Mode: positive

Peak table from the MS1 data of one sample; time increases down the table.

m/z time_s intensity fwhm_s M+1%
272.933 234 5.3e3 7 -
822.426 234 4.9e3 3 -
780.548 235 1.4e4 13 -
782.564 235 1.3e4 20 48
786.595 235 9.8e3 10 -
897.715 235 5.3e3 2 -
897.884 235 4.9e3 2 -
399.767 235 6.4e3 15 -
808.579 236 5.2e3 9 -
873.142 236 1.2e4 3 -
786.602 237 1.2e4 7 -
784.581 237 1.1e4 15 -
703.575 237 6.2e3 7 -
723.389 238 1.0e4 2 -
798.218 238 1.0e4 3 -
760.104 238 7.0e3 2 -
759.570 238 1.3e4 16 -
740.191 238 7.8e3 6 -
846.831 238 6.3e3 2 -
891.123 238 1.6e4 3 -
946.816 238 8.6e3 2 -
832.335 238 7.9e3 2 -
846.883 238 5.2e3 3 -
841.667 239 2.0e4 4 -
757.659 239 1.5e4 3 -
842.447 239 1.3e4 2 -
740.078 239 8.8e3 7 -
606.171 239 8.0e3 3 -
806.574 239 4.8e3 3 -
657.228 239 4.6e3 3 -
843.554 239 1.0e4 4 -
723.523 239 7.8e3 3 -
765.453 239 5.7e3 3 -
842.723 240 7.4e3 2 -
956.500 240 5.5e3 3 -
806.566 240 5.4e3 5 -
832.609 241 8.8e3 4 -
810.589 241 5.0e3 2 -
198.940 241 1.5e4 2 -
231.907 241 6.6e3 11 -
934.492 241 2.1e4 3 -
761.585 241 9.9e3 9 -
727.704 241 7.3e3 3 -
934.733 242 9.0e3 5 -
692.492 242 6.2e3 2 -
832.898 242 4.1e3 2 -
992.585 242 1.9e4 3 -
832.332 243 4.9e3 3 -
512.196 243 1.7e4 15 23
128.018 243 3.7e3 3 -
799.422 243 5.2e3 3 -
808.579 244 5.6e3 8 -
803.820 244 3.7e3 3 -
946.255 244 1.3e4 5 -
891.179 244 5.2e3 3 -
688.552 245 1.7e4 2 -
846.948 245 7.2e3 3 -
658.878 245 7.0e3 3 -
992.896 245 8.8e3 2 -
758.574 245 1.2e4 6 -
658.250 245 3.9e3 3 -
856.525 246 8.2e3 3 -
657.233 246 8.5e3 14 -
780.551 246 7.1e3 8 -
786.600 246 8.5e3 4 -
255.942 246 5.2e3 4 -
946.695 246 4.2e3 3 -
255.010 247 3.1e3 29 -
399.767 247 3.0e3 2 -
802.426 247 5.0e3 3 -
784.591 247 5.0e3 6 -
690.107 247 3.9e3 1 -
296.117 248 7.0e3 2 -
367.143 248 3.9e3 6 -
703.568 248 3.8e3 4 -
890.887 248 9.6e3 4 -
992.581 248 9.4e3 2 -
992.902 248 6.0e3 4 -
723.246 248 5.8e3 2 -
799.213 248 5.2e3 2 -
299.109 248 5.4e3 2 -
810.595 248 4.9e3 6 -
722.202 248 1.1e4 3 -
788.997 248 4.7e3 4 -
688.639 249 9.8e3 3 -
933.835 249 5.6e3 3 -
841.450 249 8.8e3 3 -
787.617 249 3.2e3 3 -
857.646 249 2.9e3 3 -
794.370 250 9.5e3 2 -
786.598 250 6.4e3 4 -
375.233 250 4.4e3 2 -
759.557 250 4.1e3 5 -
758.400 251 4.7e3 3 -
255.942 252 6.6e3 3 -
890.589 252 6.4e3 3 -
487.153 253 6.3e3 2 -
493.166 253 4.1e3 1 -
357.138 253 3.8e3 3 -
756.545 253 6.7e3 2 -
832.591 253 4.8e3 4 -
266.170 254 1.2e4 3 -
688.549 254 7.2e3 3 -
226.178 254 6.3e3 2 -
761.589 254 4.5e3 11 -
231.907 255 5.1e3 4 -
141.958 255 3.1e3 7 -
356.078 255 2.9e3 1 -
929.131 256 1.6e4 2 -
851.784 256 1.3e4 3 -
786.419 256 8.7e3 5 -
784.581 256 4.1e3 3 -
292.073 256 3.2e3 3 -
851.869 256 1.2e4 2 -
932.486 256 6.1e3 2 -
247.244 256 1.4e4 2 -
851.701 256 1.1e4 2 -
786.264 256 9.0e3 4 -
479.142 257 2.2e4 3 18
890.651 257 5.7e3 3 -
852.127 257 5.1e3 4 -
439.161 257 3.9e3 3 -
929.218 257 1.5e4 3 -
239.962 257 4.5e3 3 -
759.204 257 3.8e3 3 -
202.215 257 7.5e3 2 -
890.764 257 4.7e3 2 -
290.073 258 6.9e3 4 -
836.078 258 3.9e3 1 -
703.581 258 3.4e3 2 -
835.924 258 4.7e3 2 -
946.560 259 3.0e3 3 -
353.230 259 6.4e3 3 -
262.110 259 3.9e3 2 -
722.203 259 3.3e3 2 -
231.907 260 5.4e3 4 -
782.568 260 4.8e3 32 -
786.610 260 4.5e3 4 -
262.236 261 1.3e4 2 -
199.182 261 8.6e3 2 -
239.969 261 4.8e3 3 -
782.553 261 4.0e3 3 -
298.039 261 3.1e3 9 -
219.899 262 3.0e3 8 -
177.954 262 3.7e3 2 -
688.419 263 4.1e3 3 -
126.995 263 3.1e3 3 -
239.966 263 5.7e3 5 -
851.960 264 4.2e3 4 -
163.075 264 3.5e3 3 -
231.904 264 5.1e3 2 -
216.098 265 4.9e3 3 -
890.829 265 3.8e3 4 -
115.961 265 3.7e3 9 -
761.587 265 3.3e3 3 -
399.768 265 3.3e3 20 -
361.110 265 6.3e3 2 -
231.907 265 5.9e3 4 -
239.962 265 5.5e3 2 -
210.184 266 4.2e3 2 -
96.960 266 3.0e3 110 -
759.573 266 3.6e3 11 -
836.029 266 3.1e3 3 -
141.958 267 4.1e3 24 -
218.151 267 3.5e3 15 -
255.945 267 8.3e3 12 -
786.605 267 4.4e3 5 -
780.551 267 3.0e3 2 -
721.245 268 5.5e3 2 -
780.549 268 3.4e3 15 -
657.231 270 6.5e3 4 -
627.532 270 4.2e3 19 -
761.578 270 3.6e3 4 -
627.533 270 4.1e3 11 -
786.590 270 3.6e3 4 -
797.057 270 3.3e3 3 -
188.919 271 1.3e4 1 -
151.033 271 9.7e3 1 -
273.955 271 6.1e3 6 -
90.526 271 3.3e3 16 -
231.904 272 5.4e3 3 -
353.143 272 3.2e3 2 -
181.121 272 4.0e3 3 -
761.592 272 3.9e3 5 -
557.220 274 2.1e4 3 23
552.264 274 3.3e3 2 -
257.975 274 3.1e3 5 -
605.549 275 3.9e3 22 45
239.966 276 6.3e3 12 -
219.896 276 3.5e3 14 -
287.170 277 6.5e3 3 -
441.451 277 2.9e3 2 -
367.136 277 7.1e3 3 -
219.899 277 3.2e3 4 -
250.177 278 1.0e4 6 -
231.904 278 5.8e3 2 -
282.903 278 3.0e3 25 -
103.955 278 3.2e3 3 -
784.581 278 3.1e3 4 -
272.933 280 7.3e3 26 -
218.151 280 4.4e3 18 -
279.092 280 1.1e4 79 22
301.074 280 4.8e3 33 -
362.192 281 3.6e3 3 -
282.907 281 3.1e3 2 -
255.942 281 8.9e3 6 -
271.188 282 1.2e4 3 -
627.531 282 3.6e3 7 -
239.966 282 7.4e3 6 -
247.176 283 4.1e3 2 -
223.063 283 4.2e3 3 -
126.989 283 4.4e3 10 -
293.155 284 3.0e3 3 -
786.596 284 4.3e3 14 -
583.253 284 3.9e3 3 -
208.943 284 6.3e3 188 -
255.010 285 3.5e3 31 -
298.039 285 3.3e3 14 -
786.610 286 3.4e3 4 -
359.289 287 4.6e3 2 -
206.189 287 3.9e3 2 -
255.942 287 9.4e3 6 -
257.975 287 3.0e3 5 -
272.933 288 6.8e3 3 -
177.951 288 4.4e3 39 -
231.907 289 6.9e3 15 -
790.554 289 3.2e3 8 -
353.156 290 1.1e4 3 17
126.994 290 4.2e3 3 -
399.768 290 3.2e3 34 -
273.955 291 3.0e3 5 -
219.899 291 3.3e3 6 -
643.252 292 3.9e3 2 -
343.293 292 3.2e3 3 -
365.277 292 6.9e3 3 -
255.153 292 3.6e3 3 -
126.994 292 4.1e3 3 -
782.558 293 3.3e3 7 -
761.586 293 3.4e3 11 -
256.263 294 3.1e3 1 -
298.039 294 3.1e3 12 -
215.092 294 4.7e3 52 -
350.141 294 3.8e3 3 -
300.184 294 4.6e3 2 -
171.138 294 3.7e3 2 -
282.903 294 3.5e3 14 -
761.597 294 3.2e3 4 -
219.896 295 3.4e3 19 -
301.283 295 3.0e3 2 -
239.962 295 6.9e3 3 -
491.238 295 6.4e3 3 -
255.942 296 1.0e4 4 -
491.230 296 5.4e3 3 -
318.298 296 3.8e3 2 -
229.139 296 3.2e3 25 -
399.774 296 2.9e3 9 -
337.076 298 4.8e3 3 -
348.079 298 1.3e4 4 45
336.569 298 1.2e4 5 39
616.751 298 1.0e4 2 29
557.164 298 8.0e3 4 41
672.137 298 4.8e3 4 47
498.148 298 3.8e3 3 33
340.092 298 3.3e3 5 59
357.083 298 1.3e4 5 47
656.166 298 6.7e3 4 -
288.287 298 6.6e3 3 -
635.151 298 4.4e3 4 75
344.216 298 3.5e3 2 -
349.093 298 3.5e3 5 54
149.022 299 3.5e3 3 -
385.303 299 5.9e3 3 -
245.077 299 4.9e3 4 -
188.918 301 1.2e4 2 -
101.950 301 1.2e4 4 -
280.096 301 6.4e3 1 -
273.955 301 5.4e3 5 -
239.966 301 7.9e3 21 -
272.257 301 7.9e3 2 -
176.554 301 3.3e3 119 -
254.246 302 5.5e3 3 -
274.273 302 3.3e3 3 -
260.238 302 4.2e3 3 -
256.954 302 3.3e3 9 -
219.899 303 3.2e3 3 -
786.594 303 4.1e3 19 -
231.907 304 6.7e3 12 -
784.588 304 3.1e3 3 -
256.958 304 3.2e3 2 -
761.581 304 3.0e3 4 -
123.040 305 1.2e4 159 -
82.014 305 6.4e3 125 -
219.896 305 3.4e3 8 -
184.002 305 1.2e4 116 -
443.232 305 4.3e3 3 -
158.960 306 9.8e3 115 -
244.261 306 3.2e3 2 -
491.231 306 2.0e4 2 26
535.204 306 1.1e4 2 25
318.105 306 8.7e3 3 -
320.103 306 4.6e3 3 -
215.158 307 2.1e4 3 -
254.246 308 1.2e4 3 -
282.903 308 3.7e3 15 -
214.252 309 1.3e4 3 -
348.988 310 6.5e3 4 -
139.018 310 5.2e3 120 -
251.000 310 3.8e3 3 -
368.282 310 3.2e3 3 -
350.986 310 6.5e3 4 -
177.952 310 4.2e3 17 -
327.006 310 3.9e3 4 -
256.954 310 3.8e3 21 -
329.003 310 3.7e3 4 -
786.604 310 4.0e3 2 -
215.092 311 5.2e3 202 -
388.307 311 4.0e3 3 -
167.548 311 3.6e3 47 -
327.177 311 7.3e3 3 -
419.238 311 3.7e3 3 -
255.010 312 3.0e3 7 -
272.933 312 8.0e3 34 -
627.537 312 4.3e3 5 -
129.978 312 3.8e3 120 -
289.104 312 3.1e3 3 -
228.267 313 5.6e3 3 -
255.942 313 1.0e4 5 -
344.279 313 9.1e3 2 -
790.556 313 3.3e3 20 -
218.151 314 4.9e3 32 -
231.904 315 5.7e3 3 -
185.113 316 6.6e3 82 -
238.216 316 6.6e3 3 -
126.990 317 4.7e3 11 -
839.466 317 3.9e3 3 -
839.660 317 3.7e3 3 -
839.266 317 3.1e3 2 -
839.256 317 3.8e3 3 -
229.139 317 3.5e3 21 -
239.966 318 8.2e3 20 -
231.907 318 6.4e3 19 -
282.903 318 3.7e3 9 -
280.263 319 2.2e4 3 20
174.127 319 8.0e3 3 17
298.275 319 3.7e3 3 -
128.019 320 9.0e3 124 -
324.233 320 9.8e3 3 24
255.010 320 2.9e3 7 -
209.191 320 3.6e3 3 -
627.533 321 4.6e3 34 -
168.030 321 4.3e3 2 -
147.035 321 4.2e3 96 -
225.911 321 3.6e3 29 -
134.116 322 5.6e3 118 -
110.008 322 1.6e4 102 -
218.151 323 4.5e3 8 -
177.955 323 3.6e3 3 -
168.024 323 3.6e3 6 -
229.142 323 3.3e3 3 -
236.999 324 5.2e3 15 -
177.951 324 3.8e3 2 -
219.896 324 3.1e3 3 -
437.193 325 2.1e4 3 24
453.169 325 7.0e3 6 -
415.211 325 7.5e3 3 27
514.318 325 3.2e3 4 -
126.994 325 4.4e3 4 -
414.322 325 3.5e3 2 -
268.264 326 6.6e3 3 -
627.533 326 5.2e3 55 -
346.199 327 2.0e4 3 21
159.076 327 8.5e3 3 -
482.324 327 6.7e3 3 -
521.215 327 4.6e3 3 34
399.768 327 3.2e3 20 -
325.138 327 8.0e3 3 -
238.611 327 7.0e3 3 -
230.122 327 4.9e3 2 -
307.127 328 6.8e3 3 -
257.975 328 3.0e3 3 -
177.951 328 3.7e3 4 -
399.773 328 3.5e3 4 -
431.327 328 3.3e3 5 -
168.028 328 3.9e3 2 -
370.294 329 1.5e4 3 -
395.326 329 4.2e3 3 -
337.234 329 5.2e3 6 -
126.989 329 4.9e3 3 -
761.584 329 3.6e3 5 -
293.206 330 5.8e3 6 -
468.309 330 7.3e3 3 -
457.231 330 2.0e4 3 26
198.940 331 1.5e4 7 -
188.919 331 1.3e4 2 -
318.877 331 1.1e4 2 -
316.054 331 9.3e3 1 -
273.957 331 4.9e3 2 -
77.038 331 4.7e3 2 -
539.207 331 1.6e4 3 20
167.012 331 1.5e4 107 -
